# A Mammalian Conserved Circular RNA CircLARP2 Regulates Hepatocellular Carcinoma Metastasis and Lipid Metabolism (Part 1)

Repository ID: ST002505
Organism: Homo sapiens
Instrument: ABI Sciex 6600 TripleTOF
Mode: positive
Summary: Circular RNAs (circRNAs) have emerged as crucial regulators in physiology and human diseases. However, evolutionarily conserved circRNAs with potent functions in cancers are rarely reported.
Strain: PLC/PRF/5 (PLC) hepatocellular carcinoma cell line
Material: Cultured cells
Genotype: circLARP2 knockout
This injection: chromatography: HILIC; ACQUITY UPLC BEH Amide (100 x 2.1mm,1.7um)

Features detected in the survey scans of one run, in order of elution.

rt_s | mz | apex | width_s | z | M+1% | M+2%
461 | 313.063 | 2.9e3 | 4 | - | - | -
461 | 134.044 | 2.9e3 | 6 | - | - | -
461 | 992.633 | 2.7e3 | 4 | - | - | -
461 | 291.079 | 2.2e3 | 3 | - | - | -
461 | 347.022 | 2.2e3 | 12 | - | - | -
462 | 487.162 | 9.1e3 | 4 | - | - | -
462 | 465.180 | 5.2e3 | 5 | 1 | 17 | -
462 | 1134.440 | 5.1e3 | 5 | - | - | -
462 | 1137.584 | 4.8e3 | 6 | - | - | -
462 | 1134.296 | 4.1e3 | 5 | - | - | -
462 | 1131.297 | 4.0e3 | 6 | - | - | -
462 | 1134.160 | 3.9e3 | 6 | 1 | 24 | -
462 | 556.135 | 3.5e3 | 8 | 1 | 27 | -
462 | 1137.292 | 3.3e3 | 5 | - | - | -
462 | 272.169 | 3.2e3 | 13 | - | - | -
462 | 1138.010 | 3.2e3 | 4 | - | - | -
462 | 1131.434 | 3.1e3 | 5 | - | - | -
462 | 1137.864 | 2.9e3 | 5 | - | - | -
462 | 992.760 | 2.7e3 | 4 | - | - | -
462 | 1131.584 | 2.6e3 | 5 | - | - | -
462 | 1134.007 | 2.4e3 | 5 | - | - | -
462 | 992.510 | 2.4e3 | 5 | 2 | 81 | -
462 | 345.137 | 2.2e3 | 7 | - | - | -
462 | 990.134 | 2.1e3 | 11 | - | - | -
462 | 771.258 | 6.2e3 | 5 | 1 | 35 | -
462 | 941.123 | 5.3e3 | 4 | 1 | 39 | -
462 | 471.289 | 4.4e3 | 10 | 1 | 37 | -
462 | 556.132 | 3.8e3 | 3 | 1 | 25 | -
462 | 1134.723 | 3.0e3 | 6 | - | - | -
462 | 692.322 | 2.8e3 | 5 | 2 | 64 | -
462 | 538.078 | 2.3e3 | 7 | - | - | -
462 | 323.088 | 2.1e3 | 4 | - | - | -
462 | 266.042 | 2.1e3 | 9 | - | - | -
463 | 471.067 | 8.1e3 | 4 | - | - | -
463 | 302.061 | 7.7e3 | 10 | 1 | 11 | -
463 | 301.168 | 6.1e3 | 15 | 1 | 21 | -
463 | 590.089 | 4.9e3 | 5 | - | - | -
463 | 401.211 | 4.4e3 | 9 | - | - | -
463 | 466.010 | 3.3e3 | 4 | - | - | -
463 | 526.122 | 2.9e3 | 6 | - | - | -
463 | 318.199 | 2.1e3 | 7 | - | - | -
464 | 324.044 | 1.3e4 | 11 | - | - | -
464 | 654.093 | 9.0e3 | 5 | 1 | 22 | -
464 | 236.149 | 7.8e3 | 10 | 2 | 28 | -
464 | 588.207 | 4.0e3 | 3 | - | - | -
464 | 387.194 | 3.4e3 | 12 | - | - | -
464 | 356.072 | 2.3e3 | 4 | - | - | -
464 | 332.562 | 2.1e3 | 28 | - | - | -
465 | 304.158 | 1.7e4 | 10 | 1 | 16 | -
465 | 168.064 | 4.3e3 | 16 | - | - | -
465 | 355.155 | 2.8e3 | 8 | - | - | -
465 | 504.174 | 2.7e3 | 12 | 1 | 35 | -
465 | 372.223 | 2.4e3 | 12 | - | - | -
466 | 359.189 | 4.9e3 | 11 | 1 | 24 | -
466 | 318.174 | 2.8e3 | 14 | - | - | -
466 | 338.341 | 2.8e3 | 8 | - | - | -
466 | 271.102 | 2.5e3 | 10 | - | - | -
466 | 329.190 | 2.2e3 | 12 | - | - | -
467 | 491.068 | 6.8e3 | 4 | - | - | -
467 | 981.128 | 4.7e3 | 4 | 1 | 41 | -
467 | 93.044 | 2.3e3 | 20 | - | - | -
468 | 473.146 | 1.7e4 | 4 | 1 | 19 | -
468 | 188.174 | 7.9e3 | 19 | - | - | -
468 | 176.036 | 4.4e3 | 18 | - | - | -
468 | 373.208 | 3.8e3 | 11 | 1 | 35 | -
468 | 461.234 | 3.6e3 | 4 | - | - | -
468 | 625.802 | 3.1e3 | 3 | 2 | 42 | -
468 | 942.107 | 2.6e3 | 3 | - | - | -
468 | 355.151 | 2.6e3 | 11 | 1 | 31 | -
468 | 636.787 | 2.1e3 | 3 | - | - | -
468 | 569.326 | 1.0e4 | 4 | 1 | 27 | -
468 | 451.165 | 9.1e3 | 6 | 1 | 23 | -
468 | 464.233 | 8.5e3 | 4 | - | - | -
468 | 296.114 | 4.9e3 | 48 | - | - | -
468 | 373.204 | 4.5e3 | 8 | 1 | 30 | -
468 | 489.116 | 4.4e3 | 6 | - | - | -
468 | 460.102 | 3.5e3 | 9 | 1 | 25 | -
468 | 338.339 | 2.8e3 | 18 | - | - | -
468 | 348.132 | 2.5e3 | 6 | - | - | -
469 | 243.025 | 1.5e4 | 9 | 1 | 10 | -
469 | 283.018 | 1.2e4 | 6 | - | - | -
469 | 145.048 | 9.2e3 | 7 | - | - | -
469 | 450.015 | 6.7e3 | 13 | 1 | 16 | -
469 | 386.996 | 6.2e3 | 6 | - | - | -
469 | 285.168 | 6.0e3 | 5 | 2 | 35 | -
469 | 387.257 | 3.9e3 | 8 | 1 | 28 | -
469 | 241.080 | 3.6e3 | 3 | - | - | -
469 | 1015.682 | 2.6e3 | 5 | - | - | -
470 | 427.092 | 1.7e4 | 5 | - | - | -
470 | 198.026 | 1.3e4 | 4 | - | - | -
470 | 276.153 | 1.0e4 | 8 | - | - | -
470 | 150.979 | 9.0e3 | 5 | - | - | -
470 | 168.988 | 7.8e3 | 6 | - | - | -
470 | 299.083 | 4.8e3 | 4 | - | - | -
470 | 727.322 | 4.3e3 | 4 | 1 | 38 | -
470 | 1015.530 | 3.4e3 | 5 | - | - | -
470 | 261.036 | 2.7e3 | 11 | - | - | -
470 | 122.983 | 2.5e3 | 6 | - | - | -
470 | 1015.814 | 2.4e3 | 6 | - | - | -
471 | 148.059 | 1.8e4 | 4 | - | - | -
